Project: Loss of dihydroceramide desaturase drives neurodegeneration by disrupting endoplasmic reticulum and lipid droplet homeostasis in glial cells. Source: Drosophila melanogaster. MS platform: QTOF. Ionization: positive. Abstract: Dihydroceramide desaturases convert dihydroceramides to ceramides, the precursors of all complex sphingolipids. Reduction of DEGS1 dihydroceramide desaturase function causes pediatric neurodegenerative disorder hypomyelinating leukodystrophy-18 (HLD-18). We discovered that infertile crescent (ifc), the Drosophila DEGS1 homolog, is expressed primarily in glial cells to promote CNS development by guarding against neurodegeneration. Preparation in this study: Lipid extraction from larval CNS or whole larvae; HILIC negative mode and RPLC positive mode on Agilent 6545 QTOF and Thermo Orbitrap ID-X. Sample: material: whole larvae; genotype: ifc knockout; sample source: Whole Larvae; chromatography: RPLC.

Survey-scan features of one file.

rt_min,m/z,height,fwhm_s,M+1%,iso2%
17.67,666.603,8.5e3,6,45,-
17.67,603.535,8.1e3,6,41,12
17.67,1510.080,5.7e3,4,106,53
17.67,804.492,2.9e3,8,47,-
17.67,565.483,2.8e3,5,46,-
17.67,652.586,2.5e3,8,50,-
17.67,638.573,2.5e3,7,52,-
17.67,625.586,1.7e3,23,-,-
17.68,831.658,8.3e3,6,57,18
17.68,1488.099,6.4e3,4,99,48
17.68,1532.062,3.3e3,6,124,55
17.68,802.612,2.7e3,9,-,-
17.68,850.488,1.5e3,9,-,-
17.68,812.536,1.4e3,5,69,-
17.68,415.213,1.3e3,26,-,-
17.69,939.821,7.8e3,5,61,22
17.69,1532.565,2.0e3,5,207,-
17.69,1510.583,2.0e3,4,57,-
17.69,655.452,1.3e3,8,-,-
17.69,818.641,1.2e3,9,-,-
17.69,816.576,1.9e3,6,63,-
17.69,828.507,1.8e3,7,-,-
17.69,590.474,1.8e3,8,-,-
17.69,624.556,1.7e3,7,-,-
17.70,856.504,3.8e3,9,54,17
17.70,1554.045,1.9e3,6,97,56
17.70,397.379,1.6e3,18,-,-
17.70,1161.294,1.6e3,6,-,-
17.71,765.554,3.3e3,6,-,-
17.71,962.806,3.3e3,7,-,-
17.71,609.520,3.0e3,8,-,-
17.71,803.612,1.4e3,9,-,-
17.72,924.492,1.8e3,11,50,-
17.72,812.547,1.3e3,4,-,-
17.73,768.593,7.1e3,5,47,16
17.73,983.860,1.7e3,7,78,-
17.73,822.597,1.7e3,11,61,-
17.74,796.582,6.1e3,6,-,-
17.74,961.804,5.0e3,7,-,-
17.74,873.494,1.7e3,11,57,-
17.74,846.476,1.5e3,13,-,-
17.74,997.875,1.5e3,8,79,-
17.75,504.353,1.7e3,44,-,-
17.75,492.405,1.3e3,27,-,-
17.77,114.091,1.7e3,15,-,-
17.77,549.412,1.5e3,4,-,-
17.78,800.616,7.0e3,22,-,-
17.78,999.288,2.7e3,5,88,72
17.78,998.288,2.4e3,5,-,-
17.82,123.090,1.9e3,75,-,-
17.83,577.429,3.0e3,5,-,-
17.84,801.620,3.6e3,15,-,-
17.84,274.156,1.6e3,46,-,-
17.85,728.559,2.6e3,7,54,-
17.86,770.574,1.2e3,9,-,-
17.89,573.490,2.2e3,7,-,-
17.89,577.442,3.1e3,7,-,-
17.92,631.458,3.6e3,7,33,-
17.94,804.575,1.2e3,7,-,-
17.95,713.557,2.9e3,6,41,-
17.96,735.539,1.3e3,6,-,-
17.97,691.574,6.8e3,6,47,14
17.98,453.229,1.5e3,246,-,-
17.98,549.447,1.2e3,7,-,-
17.99,568.566,3.3e3,17,-,-
17.99,132.138,1.4e3,56,-,-
18.02,549.415,1.4e3,110,-,-
18.02,320.256,1.3e3,52,-,-
18.03,92.012,1.3e3,12,-,-
18.03,569.569,1.6e3,18,-,-
18.08,110.009,1.4e3,34,-,-
18.08,591.439,1.3e3,5,-,-
18.09,575.465,2.2e3,6,-,-
18.09,754.536,2.1e3,8,56,-
18.10,425.214,1.9e3,168,-,-
18.11,732.553,6.5e3,9,49,15
18.12,578.660,2.4e3,9,48,-
18.13,752.600,3.6e3,12,47,-
18.13,349.215,1.3e3,42,-,-
18.13,730.618,1.6e3,11,-,-
18.14,155.129,2.5e3,40,-,-
18.15,634.540,2.8e3,11,-,-
18.16,584.572,2.5e3,6,-,-
18.16,598.588,2.0e3,6,58,-
18.16,149.023,1.2e3,12,-,-
18.18,578.490,6.9e3,7,37,15
18.18,627.640,3.7e3,5,44,-
18.18,641.656,4.8e3,6,41,-
18.18,575.490,1.5e3,9,-,-
18.18,610.622,1.4e3,13,-,-
18.18,656.474,1.3e3,9,-,-
18.19,639.495,3.9e3,11,-,-
18.19,656.582,2.4e3,6,49,-
18.19,642.566,1.6e3,6,-,-
18.20,593.418,7.3e3,6,39,14
18.20,624.640,6.3e3,11,47,16
18.20,559.517,4.8e3,11,57,-
18.20,490.425,1.9e3,11,-,-
18.22,640.500,1.8e3,11,-,-
18.22,601.479,1.2e3,11,-,-
18.23,655.470,2.6e3,11,-,-
18.23,595.588,1.8e3,13,-,-
18.23,93.037,1.7e3,24,-,-
18.24,878.586,1.3e3,8,-,-
18.25,810.598,5.2e3,8,50,17
18.28,814.632,3.4e3,8,51,28
18.30,619.433,7.9e3,6,38,18
18.30,84.960,3.9e3,296,-,-
18.31,682.598,2.1e3,6,57,-
18.31,668.586,1.3e3,6,-,-
18.33,158.964,1.5e3,34,-,-
18.33,780.556,1.4e3,8,-,-
18.34,704.556,2.1e3,6,42,-
18.34,600.511,1.3e3,9,-,-
18.35,160.181,2.7e3,48,-,-
18.38,220.935,1.7e3,152,-,-
18.41,819.594,1.3e3,8,-,-
18.42,645.449,6.9e3,6,43,-
18.42,226.952,3.0e3,266,-,-
18.42,694.597,1.3e3,6,-,-
18.42,457.271,1.3e3,7,-,-
18.44,629.475,8.5e3,6,49,12
18.44,708.614,2.0e3,6,-,-
18.45,818.590,2.1e3,6,-,-
18.45,164.922,1.9e3,44,-,-
18.45,647.453,1.5e3,7,-,-
18.50,805.580,2.0e3,7,56,-
18.50,579.438,1.5e3,6,-,-
18.50,564.468,1.4e3,5,-,-
18.51,814.632,2.9e3,8,-,-
18.51,563.465,2.3e3,6,-,-
18.51,800.624,1.6e3,7,67,-
18.52,1072.305,1.4e3,5,106,94
18.54,730.572,1.9e3,7,59,-
18.57,790.532,3.4e3,6,-,-
18.57,709.499,4.3e3,8,-,-
18.57,793.559,3.3e3,11,-,-
18.57,769.556,3.0e3,7,28,-
18.58,768.562,6.0e3,7,-,-
18.58,1342.926,2.2e3,5,-,-
18.58,688.445,1.7e3,8,-,-
18.59,791.539,1.6e3,7,-,-
18.60,1251.926,8.6e3,5,89,41
18.60,778.589,8.1e3,7,48,20
18.60,792.555,6.1e3,10,-,-
18.60,1347.880,3.4e3,6,100,47
18.60,794.564,1.6e3,10,-,-
18.61,1155.971,2.3e3,5,87,-
18.61,1343.929,1.9e3,5,55,-
18.61,550.491,1.8e3,6,-,-
18.61,313.274,1.5e3,7,-,-
18.62,666.464,4.0e3,7,-,-
18.62,753.423,1.3e3,8,-,-
18.62,668.619,1.9e3,7,67,-
18.62,657.469,1.8e3,6,54,-
18.62,567.498,1.3e3,5,-,-
18.63,549.487,4.5e3,6,-,-
18.64,650.535,1.8e3,6,62,-
18.65,123.091,2.0e3,6,-,-
18.65,85.076,1.4e3,87,-,-
18.66,655.490,1.4e3,6,-,-
18.67,118.150,1.4e3,15,-,-
18.69,610.184,2.9e3,6,52,51
18.71,1277.941,1.7e3,5,74,45
18.72,683.486,1.6e3,7,-,-
18.72,311.258,2.0e3,11,-,-
18.73,802.631,2.5e3,7,61,-
18.74,575.503,2.6e3,7,-,-
18.74,694.634,1.8e3,6,38,-
18.74,339.289,1.7e3,6,-,-
18.76,606.543,2.2e3,11,42,-
18.76,584.560,1.7e3,8,-,-
18.77,85.910,1.8e3,315,-,-
18.77,631.575,1.5e3,9,-,-
18.81,794.569,1.4e3,6,-,-
18.82,772.586,2.8e3,6,57,-
18.84,114.091,1.4e3,40,-,-
18.91,657.485,6.7e3,6,42,22
18.92,636.556,6.6e3,5,39,14
18.92,109.076,1.3e3,25,-,-
18.94,123.090,1.9e3,20,-,-
19.00,146.165,2.5e3,137,-,-
19.04,274.156,1.3e3,40,-,-
19.06,760.584,2.6e3,7,52,-
19.07,123.090,1.9e3,47,-,-
19.10,620.559,1.6e3,10,-,-
19.11,110.009,1.3e3,44,-,-
19.18,600.520,1.7e3,14,42,-
19.19,605.476,1.3e3,11,-,-
19.21,816.646,2.6e3,7,65,-
19.23,624.633,1.5e3,13,-,-
19.23,639.658,1.3e3,15,-,-
19.24,568.566,7.2e3,6,37,-
19.24,623.619,2.3e3,8,-,-
19.25,652.671,8.4e3,8,47,-
19.25,590.548,8.1e3,5,38,9
19.25,606.521,1.5e3,7,-,-
19.25,603.522,1.5e3,9,-,-
19.25,609.601,1.3e3,10,-,-
19.25,587.548,6.6e3,8,48,-
